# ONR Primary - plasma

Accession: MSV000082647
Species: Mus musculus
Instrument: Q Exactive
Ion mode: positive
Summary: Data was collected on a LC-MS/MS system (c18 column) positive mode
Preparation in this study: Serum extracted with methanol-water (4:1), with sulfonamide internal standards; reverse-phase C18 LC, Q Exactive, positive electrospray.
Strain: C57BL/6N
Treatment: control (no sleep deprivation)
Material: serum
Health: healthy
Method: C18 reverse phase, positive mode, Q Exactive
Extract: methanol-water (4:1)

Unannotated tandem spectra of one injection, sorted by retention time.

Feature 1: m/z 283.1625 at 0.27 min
80.9480; 6
82.9451; 3
96.9218; 4
140.0682; 55
150.0775; 13
166.0839; 100
167.0876; 3
283.1624; 12

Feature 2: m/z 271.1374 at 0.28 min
80.9481; 20
96.9218; 18
135.0030; 6
140.0683; 11
212.9745; 4
214.0063; 100
234.9815; 3

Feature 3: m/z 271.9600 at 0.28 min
80.9480; 12
96.9218; 11
98.9191; 4
140.0681; 7
214.0063; 100

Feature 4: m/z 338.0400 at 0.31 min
62.9822; 5
80.9481; 16
82.9450; 4
104.1072; 12
154.9690; 5
158.9967; 6
162.0139; 7
162.0502; 19
164.0296; 15
164.9190; 12
164.9307; 5
165.0135; 4
169.9859; 44
173.1393; 4
180.0997; 12
190.9936; 13
191.0403; 100
191.0767; 26
192.0245; 20
212.9732; 8
219.0182; 4
220.0670; 5
221.0186; 16
280.0915; 16
280.9620; 5

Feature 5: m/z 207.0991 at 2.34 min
84.9598; 100
102.9702; 11
125.9862; 26
143.9968; 25
167.0126; 6
184.9695; 4
207.0992; 12

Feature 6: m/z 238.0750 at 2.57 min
59.0496; 41
134.9038; 4
197.0473; 15
206.1174; 14
214.9151; 3
215.0588; 100
233.0695; 25
238.0757; 21

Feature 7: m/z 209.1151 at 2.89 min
69.0450; 10
84.9598; 100
85.9632; 10
86.9642; 5
102.9702; 12
125.9861; 19
126.9899; 5
143.9968; 18
145.0006; 6
149.0596; 5
167.0129; 5
186.9651; 5
192.1017; 6
209.1152; 26

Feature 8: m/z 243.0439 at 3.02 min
73.0286; 4
73.0754; 3
80.0547; 3
95.0860; 3
102.0668; 4
116.9630; 23
132.9575; 4
134.9738; 13
139.9820; 3
142.9819; 7
160.9898; 15
169.0859; 12
172.9527; 3
176.9843; 4
179.0001; 100
184.1335; 3
187.0080; 19
197.0126; 36
202.0160; 30
215.0228; 13
220.0279; 6
231.8965; 4

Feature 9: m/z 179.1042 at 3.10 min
56.9653; 100
97.9914; 53
116.0019; 16
139.0178; 6
155.9746; 5
179.1045; 5

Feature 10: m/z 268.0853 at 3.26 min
171.0330; 7
189.0434; 4
209.0483; 10
227.0591; 53
245.0694; 100
246.0728; 4
250.0752; 6
263.0800; 38
268.0852; 20

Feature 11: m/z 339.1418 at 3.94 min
61.0283; 5
124.9646; 7
159.9168; 6
315.1143; 8
320.2230; 25
339.1426; 100

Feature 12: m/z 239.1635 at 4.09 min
55.0184; 6
55.0547; 9
67.0545; 23
69.0701; 12
79.0545; 7
81.0701; 44
83.0492; 6
83.0857; 26
85.0649; 8
89.0597; 31
91.0542; 28
93.0699; 46
95.0856; 56
97.0650; 10
97.1010; 7
105.0698; 10
107.0854; 11
109.0648; 7
109.1012; 34
111.0806; 10
115.9573; 9
119.0856; 54
121.1010; 27
123.0802; 12
133.0858; 9
133.1012; 27
133.9677; 9
135.1175; 8
137.0960; 25
147.1175; 8
161.1323; 12
175.1483; 56
185.1324; 27
203.1426; 24
221.1532; 30
239.1626; 100

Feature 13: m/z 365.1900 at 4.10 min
82.9756; 6
130.9826; 7
138.0222; 8
206.9292; 16
277.1405; 13
332.2215; 8
346.2379; 28
347.2422; 12
365.1938; 100

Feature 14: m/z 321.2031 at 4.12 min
84.9599; 6
156.9935; 4
191.9097; 4
226.0285; 4
289.1960; 4
321.2039; 100

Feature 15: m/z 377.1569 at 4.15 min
58.0655; 2
366.0435; 2
377.1556; 100

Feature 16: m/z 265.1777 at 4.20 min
58.0658; 2
67.0547; 1
81.0702; 3
83.1134; 1
95.0491; 3
95.0857; 3
109.0651; 3
111.0806; 1
122.9110; 1
123.0810; 1
222.9588; 1
246.1853; 2
247.1671; 3
265.1775; 100

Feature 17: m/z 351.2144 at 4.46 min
55.9877; 5
158.0249; 5
168.1013; 5
189.9688; 6
200.8801; 5
242.1444; 5
286.9339; 5
332.3998; 5
351.2145; 100

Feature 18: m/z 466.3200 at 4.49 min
78.9691; 3
186.2038; 4
287.1996; 7
291.1202; 5
302.2479; 52
320.2587; 6
466.3172; 100

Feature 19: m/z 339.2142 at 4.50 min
59.0707; 2
60.0121; 3
87.0806; 2
89.8608; 2
259.9074; 3
282.0005; 3
283.0139; 3
339.2145; 100

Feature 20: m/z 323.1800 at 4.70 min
60.9060; 5
74.9313; 10
83.9783; 5
95.0853; 9
109.1005; 5
115.9577; 6
144.9350; 6
258.0809; 6
287.2023; 8
290.2115; 9
304.2264; 23
305.1787; 7
305.2112; 38
323.1820; 100

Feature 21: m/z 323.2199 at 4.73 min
74.9312; 9
84.9602; 6
133.9669; 7
254.8362; 7
259.8405; 10
264.2143; 7
290.2128; 10
304.2262; 32
305.1735; 8
305.2286; 13
323.2190; 100

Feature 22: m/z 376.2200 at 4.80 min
216.2557; 3
311.1155; 4
317.1786; 57
329.1268; 5
335.1895; 100
336.1921; 7
353.1997; 8
358.2029; 24

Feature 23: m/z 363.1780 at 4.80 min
99.0795; 3
187.9871; 4
299.1160; 22
317.1271; 7
322.1339; 5
363.1774; 100

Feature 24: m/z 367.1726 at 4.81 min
78.9892; 6
367.1707; 100

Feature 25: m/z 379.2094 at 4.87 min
56.9653; 6
106.9599; 7
138.0219; 33
236.0282; 7
338.1454; 7
379.2093; 100

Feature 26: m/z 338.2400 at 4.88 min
79.9551; 5
84.9600; 9
129.9842; 7
147.1173; 7
199.0970; 7
232.9284; 22
274.9443; 6
281.2446; 8
319.2469; 12
338.2380; 100

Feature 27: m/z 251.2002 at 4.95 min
55.0548; 7
57.0703; 18
67.0546; 25
69.0704; 6
71.0858; 16
79.0546; 13
81.0700; 35
83.0858; 12
85.0650; 14
93.0700; 14
95.0855; 54
97.0649; 18
97.1014; 8
99.0805; 19
105.0700; 6
107.0856; 8
109.1011; 36
111.0802; 5
113.0959; 7
119.0856; 14
121.1016; 23
123.1170; 8
133.1014; 21
135.0802; 6
135.1167; 24
137.0964; 26
151.1120; 7
155.1065; 23
159.1169; 6
175.1480; 14
189.1647; 6
191.1425; 17
191.1795; 7
215.1796; 25
233.1904; 43
251.1982; 100

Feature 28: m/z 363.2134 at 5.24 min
53.8947; 4
61.9785; 4
98.0005; 5
131.8958; 4
253.1812; 5
299.1695; 8
317.1802; 28
323.1523; 8
363.2140; 100

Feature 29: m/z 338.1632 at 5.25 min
84.9599; 10
107.0859; 5
126.0923; 6
138.0217; 64
139.0248; 7
140.0177; 29
194.1928; 6
232.9285; 8
267.1277; 12
279.1265; 13
297.1374; 70
315.1471; 100
316.1507; 7
333.1586; 76
338.1649; 19

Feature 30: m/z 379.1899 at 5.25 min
241.1113; 4
262.2531; 7
267.1274; 6
279.1261; 8
297.1366; 37
315.1472; 100
316.1519; 5
320.1537; 3
329.1637; 4
333.1581; 90
334.1628; 6
338.1635; 26
356.1740; 15

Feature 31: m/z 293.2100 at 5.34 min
57.0704; 10
67.0548; 10
69.0703; 4
71.0494; 8
71.0858; 3
81.0699; 13
84.9597; 10
93.0698; 7
95.0493; 27
95.0857; 10
97.1016; 3
99.0441; 21
99.0806; 7
105.0700; 4
109.0648; 15
119.0855; 8
121.0646; 3
121.1008; 4
123.0804; 3
131.0863; 3
133.1011; 9
135.0803; 4
135.1166; 4
137.0961; 3
145.1011; 3
151.1120; 10
155.1066; 3
161.0959; 7
233.1919; 3
235.1692; 7
246.8531; 3
250.2363; 8
251.1410; 10
260.1454; 4
275.2005; 18
293.2057; 100

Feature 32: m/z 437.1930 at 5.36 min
57.9877; 2
111.0440; 3
167.0430; 2
197.9104; 2
335.7505; 2
418.2939; 19
419.2989; 10
437.1935; 100

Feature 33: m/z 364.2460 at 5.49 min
74.9310; 1
138.1020; 1
151.9415; 1
206.9294; 1
207.8884; 1
244.2758; 1
283.1581; 1
299.1526; 2
301.1703; 2
332.2583; 6
341.1655; 1
346.2726; 1
364.2462; 100

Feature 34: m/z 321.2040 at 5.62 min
64.9523; 2
84.9599; 5
165.0520; 5
193.1227; 19
201.7884; 3
207.0664; 3
214.9941; 3
279.1929; 3
288.2302; 3
289.1818; 3
299.1516; 4
321.2037; 100

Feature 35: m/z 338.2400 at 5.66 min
62.9567; 4
84.9599; 8
95.0856; 6
96.0166; 4
102.1401; 4
232.9275; 19
250.9391; 6
315.1238; 9
331.7389; 5
338.2370; 100

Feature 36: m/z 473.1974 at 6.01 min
66.9053; 1
66.9187; 1
136.9314; 15
154.9420; 22
172.9522; 16
190.9625; 2
192.9574; 8
195.9672; 2
210.9681; 26
223.1352; 2
228.9784; 18
233.9836; 3
251.9940; 2
319.1942; 30
320.1985; 2
337.2041; 18
338.2084; 2
360.2213; 8
399.1590; 6
455.1859; 36
456.1910; 4
473.1974; 100

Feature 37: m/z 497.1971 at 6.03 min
136.9310; 16
154.9417; 26
172.9524; 21
184.0742; 7
190.9628; 4
192.9571; 6
210.9681; 27
228.9786; 19
343.1947; 73
344.1992; 8
361.2053; 6
384.2224; 5
423.1602; 4
455.1871; 6
473.1980; 9
474.2001; 7
479.1870; 100
480.1913; 11
497.1979; 27

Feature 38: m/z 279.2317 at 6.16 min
55.0548; 12
57.0704; 20
67.0547; 52
69.0702; 23
71.0858; 16
79.0545; 9
81.0701; 83
83.0857; 22
85.0649; 7
91.0543; 9
93.0699; 22
95.0856; 100
97.0649; 14
97.1011; 14
99.0803; 17
104.1069; 10
105.0701; 11
107.0855; 20
109.1012; 52
111.0806; 10
119.0855; 13
121.1013; 26
123.1169; 31
133.1012; 16
135.1168; 19
137.0963; 8
137.1322; 13
147.1169; 25
149.1328; 14
161.1324; 12
169.0454; 10
184.0736; 12
243.2107; 11
245.2253; 11
261.2200; 12
263.2372; 10

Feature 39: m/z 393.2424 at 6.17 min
293.1785; 28
311.1891; 100
312.1905; 4
329.1999; 89
330.2030; 12
334.2046; 12
347.2101; 23
352.2176; 27
353.2194; 3
370.2292; 3
393.2461; 21

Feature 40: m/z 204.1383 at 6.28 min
72.9374; 5
106.0652; 4
113.9638; 100
121.9578; 19
131.9743; 30
139.9686; 3
139.9821; 4
154.9902; 27
189.1148; 3
204.1384; 77
